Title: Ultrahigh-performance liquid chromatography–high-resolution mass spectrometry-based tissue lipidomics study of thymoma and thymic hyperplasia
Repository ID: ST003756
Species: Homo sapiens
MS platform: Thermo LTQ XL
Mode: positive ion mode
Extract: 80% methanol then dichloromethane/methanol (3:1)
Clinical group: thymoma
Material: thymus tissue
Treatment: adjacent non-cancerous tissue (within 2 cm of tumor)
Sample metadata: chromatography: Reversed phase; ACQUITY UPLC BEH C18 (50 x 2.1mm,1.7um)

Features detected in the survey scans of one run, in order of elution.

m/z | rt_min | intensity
564.533 | 7.18 | 3.2e4
759.532 | 7.18 | 2.3e4
758.795 | 7.18 | 4.5e3
758.868 | 7.18 | 4.2e3
102.091 | 7.20 | 3.4e4
780.548 | 7.20 | 3.3e4
874.535 | 7.20 | 2.1e4
189.644 | 7.20 | 1.2e4
837.543 | 7.20 | 1.1e4
942.522 | 7.20 | 7.9e3
914.526 | 7.20 | 6.8e3
769.556 | 7.20 | 6.6e3
758.873 | 7.20 | 5.3e3
793.547 | 7.20 | 4.8e3
189.770 | 7.20 | 4.3e3
759.441 | 7.20 | 4.1e3
758.279 | 7.20 | 3.6e3
758.250 | 7.20 | 3.4e3
758.909 | 7.20 | 3.3e3
759.600 | 7.22 | 2.5e4
196.802 | 7.22 | 1.0e4
759.673 | 7.22 | 7.3e3
198.691 | 7.22 | 6.2e3
189.895 | 7.22 | 6.0e3
759.421 | 7.22 | 4.7e3
758.219 | 7.22 | 4.7e3
1008.513 | 7.22 | 4.5e3
429.286 | 7.22 | 3.6e3
962.506 | 7.22 | 3.3e3
758.540 | 7.23 | 5.1e4
758.609 | 7.23 | 3.7e4
758.523 | 7.23 | 2.6e4
758.641 | 7.23 | 2.0e4
196.805 | 7.23 | 1.1e4
758.487 | 7.23 | 1.1e4
846.540 | 7.23 | 7.3e3
758.382 | 7.23 | 7.1e3
273.493 | 7.23 | 6.8e3
784.543 | 7.23 | 6.3e3
758.837 | 7.23 | 4.9e3
759.666 | 7.23 | 4.4e3
794.755 | 7.23 | 3.9e3
918.560 | 7.23 | 3.5e3
758.973 | 7.23 | 3.1e3
836.540 | 7.25 | 2.3e4
759.625 | 7.25 | 1.0e4
745.629 | 7.25 | 8.6e3
758.812 | 7.25 | 4.3e3
758.267 | 7.25 | 4.3e3
758.898 | 7.25 | 4.2e3
758.322 | 7.25 | 3.9e3
198.684 | 7.25 | 3.8e3
813.544 | 7.25 | 3.3e3
700.571 | 7.27 | 6.8e4
198.688 | 7.27 | 6.2e3
717.589 | 7.27 | 5.9e3
618.171 | 7.27 | 3.2e3
523.598 | 7.28 | 4.0e3
785.547 | 7.28 | 3.4e3
682.360 | 7.28 | 3.4e3
820.580 | 7.28 | 3.1e3
196.807 | 7.30 | 9.1e3
746.633 | 7.30 | 5.2e3
785.612 | 7.32 | 4.4e3
806.564 | 7.32 | 4.0e3
658.537 | 7.32 | 3.4e3
690.504 | 7.33 | 9.3e3
784.614 | 7.33 | 8.4e3
784.516 | 7.33 | 4.0e3
784.654 | 7.33 | 3.5e3
784.552 | 7.35 | 8.7e3
794.759 | 7.35 | 3.5e3
198.692 | 7.39 | 4.1e3
727.569 | 7.39 | 3.4e3
792.586 | 7.40 | 7.4e3
540.532 | 7.42 | 1.9e4
854.572 | 7.42 | 1.0e4
572.486 | 7.44 | 1.2e4
775.550 | 7.44 | 4.7e3
818.601 | 7.44 | 4.7e3
612.590 | 7.46 | 2.3e4
144.065 | 7.47 | 3.5e3
196.805 | 7.49 | 6.1e3
260.221 | 7.49 | 3.4e3
798.597 | 7.53 | 1.7e4
932.618 | 7.53 | 1.3e4
100.512 | 7.55 | 2.8e4
100.623 | 7.55 | 1.3e4
196.807 | 7.55 | 5.9e3
569.558 | 7.57 | 5.4e3
573.489 | 7.57 | 4.0e3
524.501 | 7.58 | 1.6e4
957.524 | 7.58 | 5.6e3
887.560 | 7.58 | 5.0e3
793.554 | 7.58 | 3.7e3
494.563 | 7.60 | 2.6e4
909.542 | 7.60 | 5.7e3
416.371 | 7.62 | 3.2e3
792.550 | 7.66 | 7.1e3
157.133 | 7.66 | 4.9e3
